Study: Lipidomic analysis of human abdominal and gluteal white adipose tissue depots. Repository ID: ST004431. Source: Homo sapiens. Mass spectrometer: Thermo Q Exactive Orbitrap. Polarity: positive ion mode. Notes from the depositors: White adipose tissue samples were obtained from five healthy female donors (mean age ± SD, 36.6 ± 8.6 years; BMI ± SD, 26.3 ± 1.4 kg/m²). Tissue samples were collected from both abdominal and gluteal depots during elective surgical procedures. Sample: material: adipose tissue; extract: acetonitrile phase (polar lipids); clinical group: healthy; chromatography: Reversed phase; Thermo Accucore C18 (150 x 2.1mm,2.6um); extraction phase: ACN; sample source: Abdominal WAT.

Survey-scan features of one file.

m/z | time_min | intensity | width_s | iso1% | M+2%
717.388 | 12.20 | 6.2e5 | 11 | 41 | -
864.511 | 12.20 | 4.4e5 | 11 | 45 | -
584.526 | 12.20 | 4.3e5 | 16 | 40 | -
744.171 | 12.20 | 3.0e5 | 16 | 69 | 60
814.496 | 12.20 | 2.9e5 | 13 | - | -
960.706 | 12.20 | 1.8e5 | 16 | - | -
822.636 | 12.20 | 1.8e5 | 40 | - | -
696.652 | 12.20 | 1.2e5 | 11 | - | -
682.365 | 12.20 | 1.2e5 | 126 | - | -
518.407 | 12.20 | 1.1e5 | 1235 | - | -
666.640 | 12.20 | 1.0e5 | 13 | - | -
433.332 | 12.20 | 9.9e4 | 118 | - | -
549.489 | 12.20 | 9.8e4 | 11 | - | -
369.429 | 12.20 | 9.4e4 | 416 | - | -
862.751 | 12.20 | 8.0e4 | 29 | - | -
553.391 | 12.20 | 7.8e4 | 56 | - | -
563.466 | 12.25 | 6.3e5 | 11 | - | -
453.442 | 12.25 | 2.5e5 | 11 | - | -
800.560 | 12.25 | 2.4e5 | 11 | - | -
932.498 | 12.25 | 2.1e5 | 13 | - | -
352.247 | 12.25 | 1.7e5 | 360 | - | -
752.634 | 12.25 | 1.6e5 | 19 | - | -
696.579 | 12.25 | 1.5e5 | 161 | - | -
701.533 | 12.25 | 1.4e5 | 19 | - | -
522.385 | 12.25 | 1.3e5 | 121 | - | -
881.502 | 12.25 | 1.3e5 | 11 | - | -
659.483 | 12.25 | 1.2e5 | 99 | - | -
437.347 | 12.29 | 3.5e5 | 299 | - | -
966.696 | 12.29 | 2.9e5 | 11 | - | -
934.690 | 12.29 | 2.8e5 | 11 | - | -
464.375 | 12.29 | 1.1e5 | 280 | - | -
781.592 | 12.29 | 1.0e5 | 32 | - | -
676.527 | 12.34 | 2.2e5 | 19 | - | -
700.574 | 12.34 | 1.1e5 | 43 | - | -
732.590 | 12.43 | 1.8e5 | 19 | 53 | -
505.392 | 12.43 | 7.8e4 | 333 | - | -
796.585 | 12.47 | 3.9e5 | 14 | - | -
816.640 | 12.47 | 2.1e5 | 51 | - | -
574.541 | 12.47 | 1.3e5 | 19 | - | -
337.274 | 12.47 | 1.0e5 | 16 | - | -
552.198 | 12.47 | 8.1e4 | 38 | - | -
600.521 | 12.52 | 6.4e5 | 38 | 40 | -
605.476 | 12.52 | 5.1e5 | 16 | 43 | -
626.537 | 12.52 | 4.0e5 | 32 | 34 | -
840.510 | 12.52 | 3.6e5 | 14 | - | -
631.492 | 12.52 | 2.9e5 | 14 | - | -
621.451 | 12.52 | 1.7e5 | 14 | - | -
908.499 | 12.52 | 1.6e5 | 11 | - | -
684.578 | 12.52 | 1.5e5 | 72 | - | -
372.137 | 12.52 | 9.9e4 | 536 | - | -
939.763 | 12.56 | 4.6e5 | 11 | 53 | -
774.630 | 12.56 | 3.7e5 | 19 | - | -
934.809 | 12.56 | 1.9e5 | 14 | - | -
875.789 | 12.56 | 9.7e4 | 32 | - | -
816.570 | 12.56 | 8.1e4 | 424 | - | -
716.560 | 12.61 | 6.1e5 | 16 | - | -
833.651 | 12.61 | 5.2e5 | 22 | 51 | -
738.542 | 12.61 | 9.7e4 | 11 | - | -
356.910 | 12.61 | 7.4e4 | 27 | - | -
683.603 | 12.65 | 8.2e4 | 27 | - | -
490.375 | 12.65 | 6.9e4 | 19 | - | -
946.574 | 12.70 | 2.2e5 | 16 | 47 | -
826.573 | 12.70 | 2.1e5 | 16 | 50 | -
895.576 | 12.70 | 2.0e5 | 16 | - | -
868.557 | 12.70 | 1.9e5 | 16 | - | -
772.587 | 12.70 | 1.7e5 | 19 | - | -
619.491 | 12.70 | 1.3e5 | 13 | - | -
1014.561 | 12.70 | 1.1e5 | 13 | - | -
820.739 | 12.70 | 8.4e4 | 70 | - | -
483.647 | 12.70 | 8.2e4 | 30 | - | -
710.595 | 12.70 | 7.4e4 | 40 | - | -
306.852 | 12.70 | 7.0e4 | 30 | - | -
261.093 | 12.70 | 7.0e4 | 30 | - | -
778.575 | 12.74 | 4.2e5 | 16 | - | -
788.557 | 12.74 | 2.9e5 | 19 | 58 | -
551.552 | 12.74 | 2.1e5 | 11 | - | -
788.519 | 12.74 | 1.4e5 | 14 | - | -
724.610 | 12.74 | 1.2e5 | 272 | - | -
689.534 | 12.79 | 1.4e5 | 54 | 67 | -
776.557 | 12.83 | 4.2e5 | 13 | 52 | -
798.539 | 12.83 | 2.1e5 | 11 | - | -
738.625 | 12.83 | 9.5e4 | 245 | - | -
371.327 | 12.83 | 7.5e4 | 51 | - | -
360.151 | 12.83 | 7.4e4 | 43 | - | -
514.410 | 12.83 | 7.3e4 | 38 | - | -
337.235 | 12.83 | 7.3e4 | 35 | - | -
424.203 | 12.83 | 7.0e4 | 13 | - | -
922.291 | 12.88 | 4.5e5 | 11 | 78 | 72
566.552 | 12.92 | 1.5e5 | 11 | - | -
799.640 | 12.92 | 1.3e5 | 16 | - | -
652.552 | 12.92 | 8.1e4 | 51 | - | -
294.241 | 12.92 | 7.9e4 | 32 | - | -
483.342 | 12.92 | 7.5e4 | 35 | - | -
790.534 | 12.97 | 5.6e5 | 13 | 51 | -
716.560 | 12.97 | 5.6e5 | 16 | 62 | -
945.714 | 12.97 | 2.4e5 | 13 | - | -
858.522 | 12.97 | 2.0e5 | 11 | - | -
849.608 | 12.97 | 2.0e5 | 16 | 54 | -
875.624 | 12.97 | 1.7e5 | 19 | - | -
712.610 | 12.97 | 1.6e5 | 148 | 43 | -
325.237 | 12.97 | 6.9e4 | 11 | - | -
729.521 | 13.01 | 1.1e5 | 434 | - | -
429.261 | 13.01 | 9.7e4 | 277 | - | -
483.982 | 13.01 | 8.3e4 | 21 | - | -
400.182 | 13.01 | 7.5e4 | 68 | - | -
867.784 | 13.01 | 7.3e4 | 35 | - | -
531.409 | 13.05 | 8.0e4 | 285 | - | -
714.589 | 13.10 | 1.8e5 | 16 | - | -
614.536 | 13.10 | 1.5e5 | 40 | - | -
324.217 | 13.10 | 1.3e5 | 621 | - | -
424.898 | 13.10 | 1.0e5 | 285 | - | -
359.206 | 13.10 | 7.1e4 | 24 | - | -
475.416 | 13.14 | 4.0e5 | 13 | - | -
776.617 | 13.14 | 2.5e5 | 19 | 45 | -
419.353 | 13.14 | 1.4e5 | 11 | - | -
385.235 | 13.14 | 6.9e4 | 19 | - | -
259.191 | 13.14 | 6.3e4 | 19 | - | -
802.573 | 13.19 | 2.0e5 | 11 | - | -
425.366 | 13.19 | 7.2e4 | 38 | - | -
376.270 | 13.19 | 6.6e4 | 35 | - | -
831.697 | 13.23 | 1.6e5 | 14 | - | -
801.677 | 13.23 | 1.4e5 | 16 | - | -
821.652 | 13.23 | 9.7e4 | 11 | - | -
306.852 | 13.23 | 7.6e4 | 73 | - | -
728.607 | 13.23 | 7.4e4 | 16 | - | -
490.375 | 13.23 | 6.8e4 | 27 | - | -
824.655 | 13.28 | 8.9e4 | 11 | - | -
521.658 | 13.28 | 7.8e4 | 100 | - | -
527.405 | 13.28 | 7.2e4 | 22 | - | -
486.380 | 13.28 | 6.7e4 | 16 | - | -
647.385 | 13.28 | 6.5e4 | 22 | - | -
825.689 | 13.32 | 9.5e4 | 14 | - | -
317.886 | 13.32 | 7.6e4 | 89 | - | -
572.848 | 13.32 | 7.2e4 | 44 | - | -
936.707 | 13.37 | 3.2e5 | 14 | - | -
846.624 | 13.42 | 2.5e5 | 19 | 52 | -
290.867 | 13.42 | 1.1e5 | 445 | - | -
356.289 | 13.42 | 6.7e4 | 14 | - | -
802.633 | 13.46 | 2.8e5 | 25 | 46 | -
270.280 | 13.46 | 1.1e5 | 22 | - | -
742.620 | 13.46 | 9.4e4 | 16 | - | -
603.523 | 13.51 | 3.9e5 | 14 | 41 | -
596.611 | 13.51 | 2.3e5 | 11 | - | -
698.594 | 13.51 | 2.0e5 | 148 | 50 | -
368.883 | 13.51 | 1.7e5 | 584 | - | -
818.190 | 13.51 | 1.5e5 | 14 | 80 | 84
326.233 | 13.51 | 9.3e4 | 407 | - | -
426.843 | 13.51 | 8.7e4 | 378 | - | -
643.529 | 13.55 | 6.5e5 | 11 | 39 | -
756.636 | 13.55 | 1.3e5 | 44 | - | -
709.826 | 13.55 | 7.3e4 | 27 | - | -
411.173 | 13.55 | 6.7e4 | 41 | - | -
325.201 | 13.55 | 6.2e4 | 35 | - | -
1108.775 | 13.60 | 2.5e5 | 14 | - | -
339.290 | 13.60 | 1.8e5 | 1315 | - | -
970.728 | 13.60 | 1.5e5 | 11 | - | -
762.656 | 13.60 | 1.1e5 | 14 | - | -
427.847 | 13.60 | 6.9e4 | 68 | - | -
962.723 | 13.65 | 5.1e5 | 14 | 58 | -
780.592 | 13.65 | 3.5e5 | 14 | 43 | -
577.520 | 13.65 | 1.6e5 | 33 | - | -
507.139 | 13.65 | 7.1e4 | 19 | - | -
550.418 | 13.65 | 6.1e4 | 35 | - | -
774.541 | 13.69 | 5.5e5 | 14 | 47 | -
795.639 | 13.69 | 2.9e5 | 19 | 40 | -
842.527 | 13.69 | 1.5e5 | 11 | - | -
805.681 | 13.69 | 1.2e5 | 14 | - | -
824.656 | 13.69 | 9.9e4 | 24 | - | -
414.184 | 13.69 | 8.3e4 | 381 | - | -
289.274 | 13.69 | 7.6e4 | 46 | - | -
628.499 | 13.69 | 6.5e4 | 43 | - | -
821.653 | 13.73 | 2.8e5 | 22 | 52 | -
255.196 | 13.73 | 6.7e4 | 41 | - | -
713.613 | 13.73 | 6.3e4 | 13 | - | -
408.920 | 13.73 | 6.1e4 | 19 | - | -
591.497 | 13.78 | 3.5e5 | 13 | - | -
654.569 | 13.78 | 3.1e5 | 282 | 44 | -
299.062 | 13.78 | 1.4e5 | 11 | - | -
659.522 | 13.78 | 1.3e5 | 46 | - | -
724.968 | 13.78 | 6.3e4 | 21 | - | -
774.636 | 13.83 | 5.6e5 | 24 | 68 | 21
633.508 | 13.83 | 3.5e5 | 16 | 43 | -
659.483 | 13.83 | 9.0e4 | 124 | - | -
363.311 | 13.83 | 6.2e4 | 24 | - | -
628.553 | 13.87 | 6.1e5 | 70 | 46 | -
998.311 | 13.87 | 2.3e5 | 11 | - | -
772.545 | 13.87 | 1.6e5 | 367 | - | -
436.872 | 13.87 | 1.4e5 | 448 | - | -
642.533 | 13.87 | 7.0e4 | 114 | - | -
820.742 | 13.87 | 6.5e4 | 24 | - | -
548.830 | 13.87 | 6.3e4 | 29 | - | -
748.623 | 13.91 | 3.0e5 | 27 | 47 | 23
996.312 | 13.91 | 2.6e5 | 11 | - | -
752.641 | 13.91 | 9.2e4 | 434 | - | -
717.565 | 13.91 | 7.7e4 | 22 | - | -
558.437 | 13.91 | 7.6e4 | 57 | - | -
279.181 | 13.91 | 7.0e4 | 151 | - | -
345.264 | 13.91 | 6.5e4 | 24 | - | -
515.414 | 13.91 | 6.1e4 | 29 | - | -
481.474 | 13.96 | 3.3e5 | 13 | - | -
